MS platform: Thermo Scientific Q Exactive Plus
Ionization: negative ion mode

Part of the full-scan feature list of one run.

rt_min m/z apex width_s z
12.33 487.3215 7.6e4 3 -
12.33 129.9764 7.4e4 8 -
12.34 727.1914 5.5e5 3 1
12.34 589.3061 5.2e5 4 1
12.34 313.2402 2.8e5 4 1
12.34 353.0848 2.2e5 3 -
12.34 449.3293 2.0e5 3 1
12.34 466.3100 1.9e5 35 -
12.34 385.3092 1.4e5 3 -
12.34 509.2962 1.0e5 3 -
12.34 417.2668 9.4e4 3 -
12.34 585.3876 8.6e4 5 1
12.34 511.3116 8.5e4 4 -
12.35 327.2193 6.5e5 3 1
12.35 187.8620 4.9e5 9 -
12.35 571.0883 3.7e5 3 1
12.35 189.8591 3.0e5 9 -
12.35 360.2774 3.0e5 2 1
12.35 160.8428 2.5e5 11 -
12.35 134.8657 2.3e5 13 -
12.35 162.8399 2.3e5 15 -
12.35 649.0316 1.5e5 3 -
12.35 593.3621 1.3e5 2 -
12.35 164.8369 8.3e4 10 -
12.36 121.0300 1.2e5 88 -
12.36 569.1154 1.1e5 3 -
12.36 197.8090 1.0e5 3 -
12.36 195.8119 9.4e4 3 -
12.36 451.2183 9.2e4 5 1
12.36 141.8687 8.6e4 9 -
12.37 583.2951 2.0e5 3 1
12.37 615.2325 8.8e4 3 -
12.38 477.3245 9.4e4 11 -
12.38 136.8638 1.1e5 18 -
12.40 379.0780 6.5e5 3 1
12.40 132.8685 3.9e5 19 -
12.40 661.1205 3.6e5 3 1
12.40 378.1941 2.4e5 2 1
12.40 693.0581 2.1e5 2 1
12.40 464.0948 1.7e5 3 -
12.40 539.3619 1.6e5 20 1
12.40 656.1286 1.5e5 2 -
12.40 442.0740 1.3e5 3 -
12.40 356.1734 1.1e5 2 -
12.40 1107.6582 9.8e4 2 1
12.40 236.1068 7.8e4 2 -
12.40 221.1556 7.3e4 4 -
12.40 676.3382 8.9e5 3 1
12.40 1183.6740 5.9e5 3 1
12.40 447.0857 4.7e5 3 -
12.40 637.1594 4.0e5 3 1
12.40 691.2469 3.9e5 3 1
12.40 1185.4855 3.6e5 3 1
12.40 627.2986 3.2e5 3 1
12.40 509.3145 2.6e5 19 1
12.40 637.3275 1.8e5 4 1
12.40 607.1124 1.8e5 3 -
12.40 681.1858 1.7e5 3 -
12.40 486.0969 1.5e5 3 -
12.40 464.0759 1.4e5 2 -
12.40 1043.7144 1.2e5 3 1
12.40 678.1109 8.7e4 2 -
12.40 429.2339 7.9e4 3 -
12.40 901.3703 7.5e4 2 -
12.40 207.1401 7.2e4 7 -
12.42 267.1253 4.0e5 3 1
12.42 257.1773 2.9e5 5 1
12.42 695.1648 2.3e5 3 1
12.42 1167.4779 1.5e5 3 1
12.42 813.2882 1.2e5 3 -
12.42 769.2603 1.2e5 3 1
12.42 698.3200 1.1e5 4 1
12.42 681.2912 1.1e5 5 1
12.42 540.3397 9.1e4 3 -
12.42 857.3417 7.3e4 3 -
12.43 523.3124 8.7e5 5 1
12.43 727.1912 7.1e5 3 1
12.43 506.0867 5.7e5 3 -
12.43 1035.4166 2.7e5 3 1
12.43 1079.4241 2.5e5 2 1
12.43 528.1075 2.2e5 4 -
12.43 299.1878 1.9e5 3 -
12.43 1123.4510 1.8e5 3 1
12.43 722.1757 1.5e5 3 -
12.43 700.1559 1.3e5 3 -
12.43 423.2772 1.3e5 17 -
12.43 591.2832 1.2e5 4 -
12.43 385.2615 9.6e4 4 -
12.43 463.3085 7.5e4 4 -
12.44 771.2400 5.2e5 3 1
12.44 815.2677 5.2e5 3 1
12.44 859.3204 4.8e5 3 1
12.44 903.3493 3.7e5 3 1
12.44 947.3603 3.7e5 3 1
12.44 991.3883 3.2e5 3 1
12.44 651.1386 2.6e5 3 1
12.44 739.1912 1.7e5 4 1
12.44 783.2409 1.5e5 3 1
12.44 511.2762 1.4e5 4 1
12.44 827.2686 1.3e5 3 1
12.44 520.3670 1.3e5 3 -
12.44 959.3610 1.1e5 3 1
12.44 1003.3894 1.0e5 3 -
12.44 621.2216 8.1e4 3 -
12.44 1047.4176 7.3e4 4 1
12.44 1135.4508 7.1e4 4 -
12.45 513.2920 3.9e5 4 1
12.45 915.3505 1.2e5 3 1
12.45 871.3217 1.1e5 4 1
12.45 402.2882 7.7e4 3 -
12.45 533.2418 7.1e4 3 -
12.46 191.1088 2.5e5 4 1
12.46 465.3243 1.4e5 5 1
12.46 233.1048 1.3e5 2 -
12.46 305.1775 1.1e5 3 -
12.46 333.0301 1.1e5 2 -
12.46 351.1829 7.5e4 3 -
12.47 355.2985 1.3e5 2 -
12.47 524.3536 1.0e5 3 -
12.47 611.3833 1.0e5 4 -
12.47 281.1073 8.7e4 2 -
12.48 311.2245 7.1e5 2 1
12.48 513.3282 1.3e5 5 -
12.48 283.1542 9.6e4 2 -
12.48 449.3295 8.5e4 3 -
12.48 502.1147 8.2e4 3 -
12.49 481.2658 1.8e5 4 1
12.49 441.2882 1.2e5 5 1
12.49 487.2396 1.1e5 3 1
12.49 498.2160 8.0e4 3 -
12.50 481.3195 3.6e5 3 1
12.50 554.3513 1.8e5 3 1
12.51 395.2460 2.5e5 3 1
12.51 362.2933 9.4e5 3 1
12.51 313.2403 9.1e5 3 1
12.51 327.0892 3.2e5 2 1
12.51 586.3451 9.1e4 25 1
12.51 399.3250 7.8e4 2 -
12.53 146.9394 6.9e5 17 -
12.53 435.2775 5.3e5 3 1
12.53 301.0193 4.0e5 3 1
12.53 447.3140 2.9e5 3 1
12.53 389.2716 1.3e5 3 -
12.54 309.1725 7.3e4 3 -
12.55 421.0928 1.6e5 3 -
12.55 315.2558 1.0e5 3 -
12.55 165.8927 7.7e4 15 -
12.56 479.2500 2.9e5 4 1
12.56 495.2818 7.7e4 7 1
12.57 533.3132 1.1e5 3 1
12.57 651.1394 7.6e4 2 -
12.58 447.0860 2.9e5 3 1
12.58 359.0920 8.8e4 2 -
12.59 437.2934 9.2e5 3 1
12.59 443.0909 8.2e5 5 1
12.59 507.1040 6.0e5 2 1
12.59 511.0987 3.6e5 2 1
12.59 481.3561 2.1e5 2 1
12.59 543.2607 1.6e5 2 1
12.59 506.0871 1.6e5 5 -
12.59 570.0998 1.4e5 2 -
12.59 391.2874 1.1e5 2 1
12.59 528.1080 1.1e5 5 -
12.59 550.1100 1.0e5 2 -
12.59 459.2758 8.5e4 2 -
12.59 528.0889 7.9e4 2 -
12.59 425.1204 5.0e5 3 1
12.59 415.3201 3.3e5 3 1
12.59 513.2921 2.5e5 4 1
12.59 336.8604 9.6e4 33 -
12.59 605.3161 7.2e4 4 1
12.61 385.0950 8.0e5 3 1
12.61 455.2500 3.2e5 4 1
12.61 467.3033 2.4e5 4 1
12.61 449.2932 1.2e5 16 1
12.61 305.1776 1.1e5 3 -
12.61 513.3281 1.1e5 3 1
12.61 315.2557 1.0e5 3 -
12.61 421.2981 9.2e4 3 -
12.61 573.1843 7.2e4 4 -
12.63 420.2526 7.6e5 3 1
12.63 479.3402 5.7e5 3 1
12.63 389.2716 3.5e5 3 1
12.63 459.2634 2.0e5 3 1
12.63 374.2465 1.5e5 2 -
12.63 535.2030 1.1e5 3 -
12.63 345.2122 9.7e4 4 -
12.63 463.3090 9.6e4 3 -
12.63 343.2144 8.3e4 3 -
12.63 355.2123 7.4e4 2 -
12.63 491.3402 1.8e5 4 1
12.63 339.0890 1.6e5 3 -
12.63 207.9197 1.2e5 34 -
12.65 481.1102 6.5e5 3 1
12.65 467.2496 2.3e5 4 1
12.65 425.2931 1.6e5 9 1
12.65 155.8750 1.3e5 15 -
12.65 617.2974 7.9e4 6 -
12.67 464.1619 8.9e5 2 1
12.67 425.1510 8.8e5 3 1
12.67 497.2967 6.8e5 5 1
12.67 195.1401 4.3e5 3 -
12.67 361.1344 2.6e5 3 1
12.67 493.1387 1.2e5 2 1
12.67 442.1412 1.2e5 2 -
12.67 346.1290 1.2e5 2 -
12.67 379.1453 1.1e5 2 -
12.67 324.1082 7.0e4 2 -
12.68 481.2653 2.8e5 4 1
12.68 307.1179 1.5e5 3 -
12.68 451.0669 1.2e5 2 -
12.68 475.1997 9.0e4 3 -
12.68 533.3511 8.3e4 4 1
12.69 425.1203 5.8e5 3 1
12.69 243.1978 5.8e5 3 1
12.69 349.1674 2.0e5 2 -
12.69 487.3451 1.7e5 3 1
12.69 351.2195 7.5e4 3 -
12.70 643.4304 1.4e5 6 1
12.70 328.2145 8.6e4 2 -
12.70 464.1314 8.3e4 2 -
12.70 417.0975 7.3e4 5 -
12.71 571.1163 4.4e5 3 1
12.71 249.1145 9.0e4 4 -
12.71 481.1101 5.2e5 3 1
12.71 168.9876 3.6e5 14 -
12.71 311.2244 3.1e5 3 1
12.71 383.3297 1.9e5 3 -
12.71 461.1037 1.6e5 2 -
12.71 575.1111 1.5e5 2 -
12.71 566.1269 1.4e5 3 -
12.71 614.1224 9.0e4 2 -
12.71 544.1061 7.4e4 3 -
12.73 449.1759 8.9e5 3 1
12.73 146.9393 8.9e5 44 1
12.73 319.1930 8.3e5 3 1
12.73 84.0095 5.0e5 5 -
12.73 283.1929 4.3e5 3 -
12.73 365.1986 3.7e5 3 1
12.73 485.1051 3.2e5 3 -
12.73 476.1948 2.6e5 3 1
12.73 129.9764 2.3e5 9 -
12.73 660.4207 2.3e5 3 1
12.73 84.0081 2.1e5 5 -
12.73 271.1929 1.9e5 3 -
12.73 102.9492 1.6e5 63 -
12.73 387.1807 1.5e5 3 -
12.73 524.1161 1.4e5 3 1
12.73 345.2122 1.2e5 3 -
12.73 423.2542 1.2e5 31 1
12.73 257.1772 1.1e5 3 -
12.73 787.4236 1.1e5 5 1
12.73 554.1273 1.1e5 3 -
12.73 785.1987 1.0e5 3 1
12.73 80.0122 1.0e5 6 -
12.73 195.1764 9.9e4 3 -
12.73 384.2775 9.2e4 3 -
12.73 188.9341 8.4e4 54 -
12.73 392.2937 7.9e4 3 -
12.74 511.0985 3.8e5 5 -
12.74 363.2197 2.2e5 3 -
12.74 398.2566 1.8e5 3 1
12.74 550.1097 1.8e5 3 -
12.74 497.1054 1.7e5 3 -
12.74 528.0890 1.0e5 4 -
12.75 293.1772 2.4e5 5 1
12.75 549.2919 2.3e5 4 1
12.75 416.3040 1.4e5 3 -
12.75 285.2086 1.2e5 4 -
12.75 499.3130 1.1e5 4 1
12.75 481.3567 1.1e5 3 1
12.75 534.3462 8.9e4 6 -
12.77 489.1329 8.4e5 3 1
12.77 545.1230 8.0e5 3 1
12.77 528.1440 2.8e5 3 -
12.77 224.0940 2.3e5 3 -
12.77 506.1230 1.6e5 3 -
12.77 570.0994 1.2e5 5 -
12.77 495.2815 1.0e5 9 1
12.77 437.2930 8.5e4 6 -
12.78 829.2264 1.7e5 5 1
12.78 449.3301 9.0e4 5 1
12.79 763.1534 1.6e5 2 1
12.79 393.2515 1.3e5 3 -
12.79 443.0907 9.7e4 5 -
12.79 82.3523 7.4e4 2 -
12.80 215.1663 6.4e5 2 1
12.80 447.3136 5.1e5 3 1
12.80 407.3298 5.0e5 2 1
12.80 341.1046 3.5e5 2 1
12.80 493.3196 3.0e5 5 1
12.80 635.1289 2.6e5 2 1
12.80 417.2666 1.6e5 2 -
12.80 381.2278 8.9e4 3 -
12.81 350.2389 1.7e5 2 -
12.81 511.3068 1.6e5 22 1
12.81 455.2437 8.8e4 8 1
12.81 255.1980 7.2e4 4 -
12.82 467.3397 1.8e5 2 -
12.82 573.1840 8.7e4 4 1
12.84 571.1164 6.1e5 4 -
12.84 266.1048 2.0e5 3 -
12.84 557.1205 1.4e5 3 -
12.84 525.1165 1.4e5 2 -
12.84 315.2556 1.1e5 3 -
12.84 634.1121 9.3e4 4 -
12.84 525.3282 8.9e4 4 1
12.84 409.3457 8.8e4 5 1
12.85 528.1440 6.0e5 3 1
12.85 506.1231 3.4e5 3 1
12.85 401.2676 3.4e5 3 1
12.85 345.2123 1.1e5 3 -
12.85 561.1178 8.5e4 2 -
12.85 265.1589 8.5e4 8 1
12.85 853.2132 7.5e4 2 1
12.85 575.1113 3.3e5 5 1
12.85 459.2049 2.5e5 3 1
12.85 549.1183 2.1e5 3 -
12.85 614.1223 1.3e5 5 -
12.85 239.1666 1.3e5 3 -
12.85 408.2538 1.1e5 3 -
12.85 588.1292 9.9e4 2 -
12.85 592.1019 9.7e4 4 -
12.85 435.2773 7.2e4 3 1
12.86 609.1360 3.0e5 2 1
12.86 572.1197 1.2e5 4 -
12.86 300.1258 1.2e5 3 -
12.86 419.2826 8.6e4 2 -
12.86 576.3620 7.1e4 2 1
12.87 699.1419 1.2e5 2 -
12.87 361.2404 9.0e4 3 -
12.87 557.2761 7.7e4 3 1
12.88 553.1459 8.7e5 3 1
12.88 592.1568 3.4e5 3 1
12.88 570.1361 2.3e5 3 -
12.88 875.2590 1.6e5 3 1
12.88 437.3519 1.2e5 3 1
12.88 621.1333 9.7e4 3 -
12.88 494.2551 8.4e4 3 -
12.89 451.3087 1.0e5 10 1
12.91 495.3351 6.5e5 3 1
12.91 449.3292 6.2e5 3 1
12.91 723.3841 1.8e5 3 1
12.91 517.3177 9.7e4 3 1
12.91 357.2776 1.8e5 2 -
12.91 496.2760 1.4e5 4 1
12.91 263.1665 1.2e5 2 1
12.91 467.3395 1.2e5 3 1
12.91 507.1035 1.2e5 6 1
12.92 243.1976 7.4e5 2 1
12.93 505.1163 4.0e5 2 -
12.93 539.3433 1.5e5 4 1
12.93 535.3123 1.2e5 4 1
12.93 398.2678 9.8e4 2 -
12.93 401.1834 9.2e4 2 -
12.93 589.1290 8.6e4 3 1
12.93 635.1285 4.0e5 4 1
12.93 563.1218 1.7e5 3 1
12.93 457.1524 7.7e4 2 -
12.94 592.1564 6.9e5 3 1
12.94 570.1355 4.3e5 3 1
12.94 621.1329 1.3e5 2 -
12.94 543.1165 7.5e4 4 -
12.96 383.3296 5.8e5 3 1
12.96 315.2555 5.7e5 6 1
12.96 345.2121 1.7e5 3 -
12.96 613.1304 1.2e5 3 -
12.96 365.9158 9.3e4 15 -
12.96 487.1169 8.3e4 6 1
12.96 652.1421 7.2e4 3 -
12.97 333.2088 2.9e5 3 -
12.97 270.2089 2.6e5 3 -
12.97 639.1237 1.6e5 5 1
12.97 468.3347 1.1e5 3 -
12.97 482.2547 7.6e4 3 -
12.98 438.2646 1.9e5 4 1
12.98 256.1932 9.0e4 3 -
12.98 605.3160 8.1e4 5 1
13.00 489.1327 6.9e5 3 1
13.00 805.5867 6.5e5 2 1
13.00 285.2085 4.1e5 2 -
13.00 673.1481 3.2e5 3 1
13.00 653.1542 2.8e5 3 -
13.00 528.1439 1.7e5 3 -
13.00 427.2638 9.1e4 2 -
13.00 645.3285 7.9e4 11 1
13.00 465.3241 7.5e4 2 -
13.01 537.2181 4.7e5 3 1
13.01 507.3113 4.3e5 24 1
13.01 699.1411 3.7e5 4 1
13.01 527.2626 2.9e5 3 1
13.01 498.2856 2.7e5 3 1
13.01 571.1162 2.5e5 5 1
13.01 701.4722 1.8e5 5 1
13.01 605.2055 1.5e5 3 1
13.01 523.3665 1.5e5 27 1
13.01 257.2135 9.5e4 4 -
13.01 566.2727 9.4e4 3 -
13.01 614.3753 9.1e4 9 -
13.01 718.4624 9.0e4 5 1
